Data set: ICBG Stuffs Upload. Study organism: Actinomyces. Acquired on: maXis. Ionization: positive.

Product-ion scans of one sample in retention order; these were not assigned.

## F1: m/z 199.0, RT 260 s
59.9 | 16
68.1 | 17
84.8 | 14
86.1 | 12
97.1 | 15
117.1 | 16
121.0 | 34
121.1 | 13
121.8 | 12
122.0 | 17
123.0 | 27
132.9 | 13
134.9 | 18
137.0 | 15
138.9 | 16
139.0 | 58
141.0 | 18
142.0 | 12
146.5 | 12
153.1 | 12
156.9 | 11
157.0 | 100
157.0 | 12
159.0 | 24
163.0 | 14
163.1 | 12
169.0 | 12
174.9 | 12
175.0 | 51
177.0 | 16
178.0 | 13
184.0 | 12
193.0 | 12
195.0 | 12
196.0 | 12
197.0 | 14

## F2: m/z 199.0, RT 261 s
61.0 | 12
67.3 | 14
68.5 | 13
74.7 | 18
75.8 | 12
86.4 | 14
93.1 | 14
99.0 | 12
102.9 | 12
117.9 | 14
118.0 | 14
121.0 | 23
122.0 | 12
122.9 | 23
130.9 | 14
134.9 | 13
139.0 | 33
140.0 | 15
141.0 | 30
141.0 | 15
142.0 | 12
148.9 | 22
151.0 | 11
153.0 | 20
157.0 | 62
159.0 | 54
160.9 | 13
175.0 | 100
176.0 | 26
176.8 | 12
176.9 | 18
177.0 | 51
179.1 | 13
193.0 | 16
194.9 | 12
195.0 | 14

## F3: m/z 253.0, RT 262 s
58.0 | 18
75.1 | 28
114.4 | 22
131.8 | 18
134.9 | 22
135.6 | 24
139.0 | 19
140.9 | 23
148.6 | 19
154.3 | 18
155.0 | 28
157.0 | 28
161.1 | 18
164.0 | 31
165.9 | 22
172.9 | 26
180.9 | 44
188.9 | 33
189.9 | 23
192.7 | 30
198.9 | 42
199.9 | 19
200.9 | 22
201.9 | 25
208.9 | 26
214.9 | 18
216.9 | 63
217.0 | 23
218.9 | 28
230.9 | 30
234.6 | 21
234.9 | 100
235.9 | 36
237.0 | 26
239.9 | 25
249.4 | 30

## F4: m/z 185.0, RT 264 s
74.6 | 24
89.0 | 38
96.0 | 21
96.3 | 6
98.0 | 27
99.0 | 8
107.0 | 38
116.0 | 74
116.5 | 20
120.9 | 7
121.0 | 24
121.4 | 6
125.0 | 19
125.0 | 17
125.5 | 28
127.0 | 22
127.0 | 24
128.0 | 20
134.0 | 100
135.7 | 8
138.9 | 25
139.0 | 23
141.0 | 25
143.0 | 29
143.9 | 27
152.0 | 22
156.0 | 19
157.0 | 21
157.0 | 26
164.5 | 27
166.9 | 29
167.0 | 25
171.0 | 28
175.0 | 21
177.0 | 13
178.9 | 25

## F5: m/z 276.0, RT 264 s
77.4 | 24
90.4 | 27
128.2 | 25
133.0 | 21
134.9 | 20
136.9 | 18
143.2 | 22
154.9 | 24
155.9 | 39
158.9 | 30
176.8 | 24
181.9 | 46
183.1 | 23
183.9 | 23
185.9 | 30
186.9 | 29
198.9 | 39
199.0 | 21
199.9 | 20
200.9 | 26
208.9 | 18
209.9 | 28
210.9 | 20
216.9 | 63
217.9 | 23
218.9 | 24
220.4 | 32
230.9 | 22
232.9 | 17
235.0 | 100
235.6 | 27
236.0 | 26
236.9 | 23
253.0 | 23
256.0 | 20
257.9 | 29

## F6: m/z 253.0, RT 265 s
54.4 | 22
82.7 | 23
83.3 | 22
123.0 | 23
132.9 | 25
134.9 | 23
137.9 | 28
144.9 | 29
150.9 | 29
154.0 | 29
157.2 | 22
158.9 | 22
160.9 | 30
165.0 | 25
167.9 | 27
174.9 | 27
175.0 | 25
181.9 | 25
185.9 | 28
193.1 | 25
196.9 | 30
198.9 | 77
199.0 | 26
208.4 | 25
210.9 | 28
216.2 | 27
216.9 | 55
218.9 | 27
219.9 | 25
228.9 | 30
235.0 | 100
235.9 | 28
236.0 | 27
237.0 | 25
237.8 | 27
253.0 | 33

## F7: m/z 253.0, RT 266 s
79.9 | 30
85.0 | 30
96.9 | 25
103.8 | 26
106.5 | 26
112.0 | 30
121.0 | 34
134.9 | 24
136.6 | 25
161.0 | 25
165.9 | 29
173.0 | 43
175.0 | 26
180.0 | 36
180.9 | 26
183.9 | 31
185.9 | 25
191.9 | 24
194.9 | 29
198.9 | 60
201.0 | 30
214.5 | 30
215.0 | 27
218.9 | 35
219.9 | 28
230.9 | 26
234.9 | 100
235.9 | 26
236.0 | 32
236.9 | 51
237.0 | 33
239.9 | 36
245.8 | 29
248.9 | 35
252.9 | 30
253.0 | 53

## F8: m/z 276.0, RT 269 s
59.5 | 19
76.3 | 30
105.2 | 26
116.9 | 22
124.0 | 20
129.0 | 27
130.9 | 24
134.9 | 18
135.9 | 19
139.9 | 23
153.0 | 20
153.2 | 18
165.9 | 22
168.9 | 19
172.0 | 18
180.9 | 18
194.9 | 21
196.9 | 16
198.9 | 71
200.9 | 42
201.9 | 21
208.9 | 25
213.9 | 26
216.9 | 18
217.0 | 22
230.9 | 18
231.0 | 30
235.0 | 100
236.0 | 27
236.9 | 23
242.9 | 29
252.0 | 19
254.0 | 18
255.0 | 20
258.0 | 21
260.9 | 22

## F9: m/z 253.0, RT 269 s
72.1 | 29
73.9 | 25
84.9 | 23
91.8 | 26
96.6 | 21
118.2 | 24
124.9 | 25
127.0 | 25
134.9 | 20
137.9 | 30
152.2 | 21
155.0 | 38
165.9 | 22
169.9 | 20
176.9 | 20
191.9 | 24
193.9 | 28
198.9 | 84
200.9 | 44
208.9 | 20
210.9 | 24
210.9 | 26
211.9 | 24
215.4 | 32
216.9 | 54
217.9 | 25
218.9 | 26
221.4 | 24
222.8 | 25
232.9 | 31
234.9 | 100
235.0 | 27
236.0 | 30
236.9 | 24
238.9 | 23
253.0 | 38

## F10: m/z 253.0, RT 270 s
82.2 | 14
94.2 | 10
126.2 | 8
137.0 | 13
138.0 | 17
147.9 | 16
157.0 | 16
164.0 | 13
166.9 | 12
169.9 | 19
182.9 | 11
194.9 | 16
198.9 | 100
199.4 | 14
199.9 | 13
200.4 | 14
200.9 | 24
201.3 | 9
201.9 | 17
214.9 | 15
216.4 | 13
216.9 | 26
217.9 | 20
218.9 | 16
219.9 | 15
220.0 | 17
222.0 | 15
234.9 | 82
236.0 | 27
236.9 | 28
237.9 | 13
248.9 | 14
250.9 | 10
251.3 | 11
253.0 | 14
253.0 | 13

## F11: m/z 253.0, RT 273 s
49.6 | 20
61.7 | 18
83.4 | 26
91.0 | 19
92.2 | 31
96.5 | 17
124.0 | 25
139.0 | 25
141.0 | 20
142.0 | 20
149.1 | 28
151.3 | 20
151.7 | 20
158.0 | 20
158.9 | 23
161.9 | 19
177.4 | 20
180.9 | 20
185.9 | 24
192.9 | 19
194.9 | 23
197.8 | 18
198.9 | 23
198.9 | 29
201.4 | 28
205.0 | 18
208.9 | 18
211.9 | 29
216.9 | 100
218.9 | 25
231.9 | 29
234.9 | 48
235.9 | 21
237.0 | 20
239.9 | 26
252.9 | 31

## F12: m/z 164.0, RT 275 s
97.8 | 54
98.0 | 50
100.9 | 38
104.0 | 37
107.0 | 11
116.0 | 29
116.9 | 33
123.0 | 17
125.0 | 70
125.0 | 10
125.2 | 16
125.5 | 11
134.0 | 100
134.5 | 45
143.1 | 11
146.0 | 32
147.1 | 15
153.0 | 53

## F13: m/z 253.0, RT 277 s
76.3 | 15
87.0 | 22
94.4 | 14
94.5 | 20
132.1 | 16
133.9 | 20
139.0 | 19
144.6 | 14
150.1 | 20
156.3 | 26
163.9 | 19
178.4 | 23
178.9 | 23
195.4 | 19
198.9 | 100
199.0 | 18
199.9 | 24
200.9 | 19
201.9 | 20
204.4 | 20
204.9 | 15
212.4 | 19
214.9 | 17
216.9 | 61
218.9 | 41
228.9 | 20
230.9 | 13
232.4 | 24
235.0 | 60
236.0 | 34
237.0 | 26
237.0 | 15
237.8 | 14
242.9 | 26
248.9 | 21
252.6 | 17

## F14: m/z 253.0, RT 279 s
50.7 | 14
86.4 | 16
109.0 | 19
129.3 | 22
137.0 | 27
140.9 | 38
157.0 | 49
160.2 | 28
165.6 | 19
165.9 | 23
167.9 | 21
176.9 | 5
180.9 | 15
180.9 | 21
181.9 | 18
183.9 | 14
183.9 | 34
185.0 | 21
186.9 | 29
194.0 | 21
198.9 | 38
198.9 | 25
199.9 | 27
200.9 | 31
208.9 | 18
212.9 | 25
216.9 | 47
217.9 | 19
218.9 | 28
233.0 | 18
234.0 | 19
234.9 | 100
235.0 | 33
236.0 | 33
236.9 | 28
252.9 | 52

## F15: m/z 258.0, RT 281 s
98.0 | 43
130.8 | 28
134.2 | 40
140.9 | 40
144.0 | 41
144.5 | 50
159.0 | 38
162.9 | 46
168.9 | 30
175.0 | 20
177.9 | 36
180.9 | 42
183.0 | 35
198.9 | 43
199.9 | 42
200.9 | 26
201.9 | 24
208.9 | 32
210.9 | 40
215.0 | 34
216.9 | 87
217.4 | 45
218.9 | 100
224.9 | 25
234.9 | 61
235.9 | 40
236.2 | 15
236.9 | 68
239.4 | 24
240.0 | 36
252.9 | 38

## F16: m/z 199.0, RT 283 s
47.3 | 19
49.7 | 18
63.7 | 22
79.4 | 28
79.6 | 32
84.1 | 18
100.2 | 34
109.3 | 25
113.0 | 24
116.6 | 10
116.9 | 13
116.9 | 25
117.4 | 21
120.9 | 26
122.9 | 53
134.9 | 19
139.0 | 100
140.0 | 25
140.6 | 15
140.7 | 16
141.0 | 40
145.3 | 25
148.9 | 23
151.0 | 27
153.0 | 14
156.1 | 33
157.0 | 57
158.0 | 22
159.0 | 75
175.0 | 56
175.9 | 26
176.0 | 33
177.0 | 78
178.0 | 25
181.0 | 18
193.0 | 24

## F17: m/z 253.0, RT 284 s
53.2 | 19
66.0 | 18
66.8 | 16
70.1 | 24
93.1 | 20
99.1 | 18
103.9 | 25
120.9 | 22
122.8 | 15
143.9 | 21
166.1 | 23
180.9 | 17
183.9 | 17
196.0 | 16
196.9 | 18
198.9 | 48
199.0 | 15
199.9 | 21
200.9 | 16
201.9 | 17
203.9 | 24
204.4 | 28
205.9 | 23
208.9 | 17
209.9 | 17
213.0 | 17
214.4 | 15
216.9 | 22
217.9 | 18
234.9 | 100
235.9 | 23
236.9 | 18
237.0 | 22
239.9 | 21
252.9 | 15
253.0 | 20

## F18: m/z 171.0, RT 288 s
70.7 | 22
102.2 | 7
113.6 | 30
114.9 | 26
116.0 | 42
116.5 | 39
116.9 | 28
120.2 | 5
134.9 | 100
135.0 | 32
153.0 | 68
153.9 | 37

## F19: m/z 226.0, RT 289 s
54.8 | 28
63.5 | 47
77.4 | 23
105.0 | 37
108.4 | 30
116.9 | 34
121.0 | 37
124.1 | 33
133.0 | 40
147.1 | 40
157.0 | 7
167.0 | 30
169.0 | 45
175.0 | 100
175.2 | 45
185.0 | 48
193.0 | 34
195.1 | 30
208.0 | 31
222.9 | 21
223.2 | 45

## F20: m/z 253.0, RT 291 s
82.0 | 25
83.0 | 19
89.9 | 16
106.1 | 18
118.1 | 23
131.1 | 33
134.9 | 23
144.0 | 24
154.8 | 21
171.0 | 18
176.9 | 20
180.9 | 20
181.6 | 17
186.4 | 25
186.9 | 18
192.9 | 20
194.9 | 17
198.9 | 19
198.9 | 49
199.9 | 20
202.9 | 18
205.9 | 24
208.9 | 26
211.1 | 17
212.9 | 24
216.9 | 100
218.9 | 27
221.9 | 18
223.8 | 29
231.1 | 25
231.4 | 18
232.7 | 25
235.0 | 88
235.9 | 21
239.9 | 30
253.0 | 38

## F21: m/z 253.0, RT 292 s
57.2 | 23
61.5 | 16
66.7 | 32
137.0 | 24
150.9 | 26
152.3 | 19
153.1 | 23
158.9 | 28
159.0 | 19
159.1 | 19
168.9 | 17
171.0 | 27
176.9 | 25
177.5 | 15
180.9 | 18
182.4 | 23
185.9 | 29
198.9 | 100
199.9 | 38
200.9 | 56
206.0 | 17
212.9 | 17
215.0 | 18
216.9 | 52
217.0 | 17
217.9 | 50
218.9 | 19
222.9 | 29
230.9 | 19
235.0 | 85
235.9 | 19
237.0 | 19
239.9 | 25
248.4 | 30
248.9 | 21
252.9 | 26

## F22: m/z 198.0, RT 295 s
46.6 | 26
51.7 | 16
58.8 | 25
63.9 | 27
67.5 | 31
73.1 | 19
81.4 | 31
95.7 | 23
107.0 | 26
107.7 | 26
108.0 | 20
117.9 | 26
118.9 | 27
121.0 | 54
122.2 | 24
123.0 | 30
128.3 | 26
137.0 | 17
138.0 | 31
138.9 | 18
139.0 | 42
141.0 | 32
151.9 | 22
157.0 | 55
158.0 | 48
159.0 | 73
160.0 | 30
167.0 | 32
169.0 | 32
171.0 | 28
175.0 | 100
176.0 | 22
177.0 | 80
177.1 | 18
194.9 | 22
195.1 | 21

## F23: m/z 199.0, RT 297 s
50.3 | 32
51.2 | 23
53.1 | 26
71.3 | 30
95.9 | 27
97.7 | 36
98.0 | 34
99.1 | 32
112.2 | 21
116.8 | 27
116.9 | 21
120.9 | 40
122.9 | 47
134.9 | 18
139.0 | 96
140.0 | 45
140.9 | 29
146.9 | 26
149.0 | 20
149.6 | 25
150.9 | 23
153.0 | 27
153.0 | 19
157.0 | 76
157.1 | 23
158.0 | 37
159.0 | 72
162.2 | 31
168.1 | 18
170.0 | 31
175.0 | 100
175.0 | 32
176.9 | 20
177.0 | 36
177.3 | 23
194.9 | 21

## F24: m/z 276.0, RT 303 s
49.6 | 21
72.6 | 24
78.2 | 10
101.2 | 24
105.7 | 32
110.5 | 30
129.1 | 21
157.0 | 34
160.2 | 31
163.7 | 27
164.6 | 10
165.9 | 20
167.9 | 25
180.9 | 22
191.9 | 18
194.9 | 25
198.9 | 50
200.0 | 15
200.9 | 24
200.9 | 16
204.9 | 25
208.9 | 22
212.0 | 26
216.9 | 31
217.9 | 25
218.9 | 30
219.1 | 28
229.2 | 24
235.0 | 100
235.9 | 25
236.9 | 28
237.7 | 11
238.8 | 13
253.0 | 11
254.9 | 22
276.0 | 15

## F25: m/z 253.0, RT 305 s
51.3 | 25
68.6 | 42
72.4 | 33
74.7 | 25
85.7 | 46
87.5 | 24
96.9 | 33
112.3 | 32
126.2 | 53
139.0 | 32
146.4 | 24
147.1 | 36
152.9 | 42
160.9 | 39
162.0 | 35
174.0 | 32
175.5 | 53
183.9 | 28
196.9 | 37
198.9 | 73
199.9 | 32
201.9 | 51
204.9 | 54
207.9 | 41
213.9 | 17
215.0 | 41
216.9 | 61
217.9 | 39
219.0 | 38
224.9 | 43
230.9 | 38
235.0 | 100
235.9 | 20
236.9 | 40
237.6 | 24
252.9 | 33

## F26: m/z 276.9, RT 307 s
50.9 | 31
53.8 | 19
103.5 | 18
104.6 | 32
116.9 | 33
134.9 | 31
135.9 | 41
149.9 | 27
153.0 | 22
174.1 | 24
175.0 | 25
180.9 | 21
181.1 | 11
181.9 | 30
186.9 | 28
189.9 | 36
198.9 | 59
199.0 | 33
199.5 | 8
200.9 | 15
201.9 | 21
204.9 | 33
204.9 | 23
212.9 | 31
212.9 | 26
216.9 | 19
218.9 | 22
221.9 | 25
227.4 | 24
229.1 | 21
230.9 | 42
235.0 | 100
235.9 | 24
274.2 | 25

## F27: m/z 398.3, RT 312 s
47.4 | 16
119.1 | 17
149.2 | 12
204.2 | 18
232.9 | 26
248.8 | 18
251.1 | 16
255.1 | 21
258.9 | 13
264.3 | 20
265.6 | 15
273.9 | 14
290.2 | 17
291.9 | 17
298.3 | 28
302.9 | 15
304.8 | 24
305.9 | 13
307.4 | 22
315.9 | 15
316.4 | 27
318.9 | 20
320.9 | 19
340.9 | 19
346.9 | 13
355.9 | 17
359.9 | 21
361.6 | 13
363.2 | 14
370.2 | 14
380.3 | 10
396.2 | 17
396.3 | 17
398.3 | 100
398.4 | 22
398.4 | 14

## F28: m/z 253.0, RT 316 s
53.3 | 29
93.8 | 22
110.3 | 18
122.9 | 25
124.0 | 24
141.5 | 17
151.1 | 7
157.0 | 35
157.1 | 29
167.9 | 22
169.9 | 27
174.1 | 32
175.0 | 35
176.9 | 29
180.9 | 26
185.9 | 22
198.9 | 100
199.9 | 20
199.9 | 18
203.9 | 35
208.9 | 37
216.9 | 31
216.9 | 87
217.5 | 5
217.7 | 12
217.9 | 11
218.9 | 27
231.4 | 36
232.3 | 28
234.9 | 25
235.0 | 29
235.9 | 29
239.9 | 31
245.2 | 7
250.3 | 19
252.9 | 33

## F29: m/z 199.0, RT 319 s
46.3 | 25
51.5 | 26
53.3 | 25
66.5 | 5
70.1 | 28
90.7 | 17
92.2 | 22
93.7 | 14
102.9 | 21
116.2 | 18
121.0 | 39
121.9 | 21
122.9 | 59
123.1 | 4
124.0 | 5
129.3 | 31
134.9 | 26
139.0 | 100
140.0 | 24
141.0 | 75
142.5 | 8
150.9 | 25
152.7 | 18
155.0 | 21
157.0 | 41
158.0 | 24
159.0 | 37
159.0 | 30
175.0 | 58
176.0 | 30
177.0 | 34
177.0 | 23
177.9 | 27
193.0 | 21
195.0 | 22
199.1 | 19

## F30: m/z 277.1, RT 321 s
59.4 | 32
115.6 | 4
132.9 | 34
134.9 | 27
153.0 | 37
165.9 | 15
168.9 | 28
169.7 | 16
170.1 | 18
170.9 | 31
171.0 | 24
173.8 | 12
179.9 | 25
180.9 | 40
180.9 | 34
192.0 | 38
194.9 | 34
198.9 | 94
200.9 | 36
211.0 | 20
211.7 | 23
212.9 | 12
216.9 | 8
217.9 | 21
218.9 | 28
218.9 | 35
235.0 | 100
236.9 | 35
274.9 | 20

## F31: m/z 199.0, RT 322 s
48.2 | 18
53.7 | 15
59.6 | 14
80.1 | 18
109.3 | 15
116.0 | 16
116.9 | 16
116.9 | 14
118.8 | 17
118.9 | 17
121.0 | 71
121.9 | 20
122.9 | 30
124.0 | 15
129.1 | 17
134.9 | 14
138.5 | 19
139.0 | 37
139.9 | 18
141.0 | 43
142.0 | 20
152.9 | 14
155.5 | 16
156.7 | 24
157.0 | 100
159.0 | 41
168.9 | 15
174.9 | 17
175.0 | 68
176.9 | 18
177.0 | 54
178.9 | 15
180.9 | 15
182.9 | 18
193.0 | 15
193.0 | 18

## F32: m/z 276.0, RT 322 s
59.8 | 18
62.3 | 29
65.9 | 41
96.4 | 18
116.9 | 29
134.9 | 37
144.1 | 23
159.0 | 39
177.0 | 17
183.9 | 40
191.4 | 18
195.9 | 35
198.9 | 100
199.9 | 27
201.0 | 48
208.9 | 29
212.9 | 30
215.0 | 34
216.9 | 30
227.0 | 33
229.0 | 23
230.9 | 38
232.9 | 41
234.9 | 35
235.9 | 60
248.9 | 33
253.0 | 34
253.6 | 5
254.0 | 34
256.8 | 21
262.9 | 41

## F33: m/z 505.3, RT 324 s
100.1 | 16
135.1 | 21
135.2 | 4
191.1 | 14
261.1 | 10
285.9 | 24
294.9 | 14
303.0 | 21
306.9 | 12
307.8 | 20
314.9 | 9
358.8 | 4
370.9 | 18
376.3 | 25
408.3 | 7
409.8 | 19
410.9 | 15
429.6 | 20
438.8 | 15
445.2 | 9
448.8 | 23
464.9 | 10
468.3 | 13
491.3 | 18
495.3 | 17
505.2 | 16
505.3 | 100

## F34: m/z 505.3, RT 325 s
146.1 | 24
166.9 | 16
174.1 | 24
177.1 | 19
181.1 | 28
221.1 | 17
221.1 | 28
231.1 | 20
245.1 | 16
246.1 | 27
261.2 | 21
264.4 | 18
274.9 | 15
279.5 | 16
285.9 | 25
318.9 | 23
332.2 | 14
332.9 | 21
333.3 | 25
337.2 | 14
362.9 | 25
370.1 | 15
371.9 | 17
389.4 | 23
400.6 | 21
402.0 | 19
416.3 | 21
422.1 | 21
430.9 | 18
432.3 | 16
444.8 | 16
448.8 | 19
460.8 | 40
462.5 | 21
481.3 | 23
505.3 | 100

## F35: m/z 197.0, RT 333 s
47.1 | 33
52.0 | 31
56.9 | 26
75.4 | 27
77.2 | 26
98.3 | 27
104.9 | 23
121.0 | 84
121.0 | 40
121.2 | 5
122.9 | 34
124.4 | 10
139.0 | 58
139.0 | 94
140.7 | 7
141.0 | 50
150.2 | 42
154.0 | 45
156.4 | 23
157.0 | 100
158.0 | 59
158.9 | 12
159.0 | 34
167.0 | 28
169.0 | 29
175.0 | 65
175.0 | 33
175.1 | 17
176.0 | 24
176.3 | 21
176.9 | 27
178.1 | 8
184.1 | 27
194.9 | 30

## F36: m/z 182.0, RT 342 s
48.0 | 71
53.4 | 36
107.0 | 68
116.0 | 68
116.9 | 50
124.5 | 56
124.7 | 67
125.0 | 68
133.0 | 64
134.0 | 92
134.5 | 100
138.9 | 55
152.9 | 35
153.2 | 30
155.0 | 50
156.9 | 41
175.0 | 35

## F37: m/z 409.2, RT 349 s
169.1 | 18
171.1 | 14
194.9 | 15
219.1 | 12
224.1 | 16
224.9 | 12
242.9 | 13
243.9 | 18
244.4 | 15
249.0 | 14
260.2 | 12
273.1 | 15
289.9 | 20
292.9 | 12
308.9 | 17
310.9 | 14
314.2 | 12
314.9 | 16
314.9 | 21
315.9 | 15
318.9 | 16
320.4 | 15
332.9 | 14
341.9 | 16
342.1 | 14
349.8 | 18
351.8 | 20
352.9 | 13
363.1 | 17
365.4 | 14
368.9 | 13
385.1 | 12
385.3 | 12
407.3 | 13
409.2 | 100
409.2 | 20

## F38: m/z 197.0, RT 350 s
89.0 | 21
109.7 | 6
118.5 | 35
119.5 | 23
121.0 | 36
121.0 | 28
122.9 | 38
123.1 | 21
134.9 | 33
138.4 | 15
138.9 | 39
139.0 | 26
140.0 | 62
141.0 | 25
150.9 | 31
151.1 | 11
153.0 | 45
157.0 | 47
158.0 | 35
159.0 | 11
167.0 | 36
170.2 | 26
171.0 | 31
175.0 | 100
176.0 | 34
177.0 | 35
184.0 | 33
193.0 | 17

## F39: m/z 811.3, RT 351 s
75.7 | 3
92.1 | 3
133.0 | 3
134.0 | 4
162.8 | 3
172.1 | 4
213.1 | 4
220.5 | 4
232.6 | 3
253.7 | 3
299.2 | 3
353.0 | 4
357.7 | 3
386.1 | 4
395.0 | 4
410.6 | 3
418.2 | 5
418.7 | 3
422.6 | 3
425.1 | 100
425.2 | 3
425.4 | 3
426.1 | 32
427.1 | 14
427.2 | 6
428.1 | 11
428.8 | 3
444.6 | 6
535.8 | 3
666.7 | 4
677.2 | 4
713.1 | 3
716.2 | 3
741.5 | 4
763.4 | 4
808.0 | 3

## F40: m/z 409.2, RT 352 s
112.7 | 7
133.8 | 9
139.8 | 10
145.8 | 7
147.1 | 10
147.9 | 8
155.8 | 6
161.0 | 11
173.7 | 11
180.9 | 7
203.0 | 8
205.0 | 9
225.0 | 9
225.9 | 8
233.1 | 6
239.2 | 6
251.9 | 7
254.8 | 7
282.4 | 9
287.5 | 8
289.1 | 16
293.1 | 7
300.8 | 9
327.0 | 9
333.9 | 10
334.9 | 7
341.0 | 8
348.8 | 9
350.9 | 6
352.2 | 7
352.9 | 9
367.0 | 7
369.6 | 8
382.5 | 7
409.2 | 100
409.2 | 10
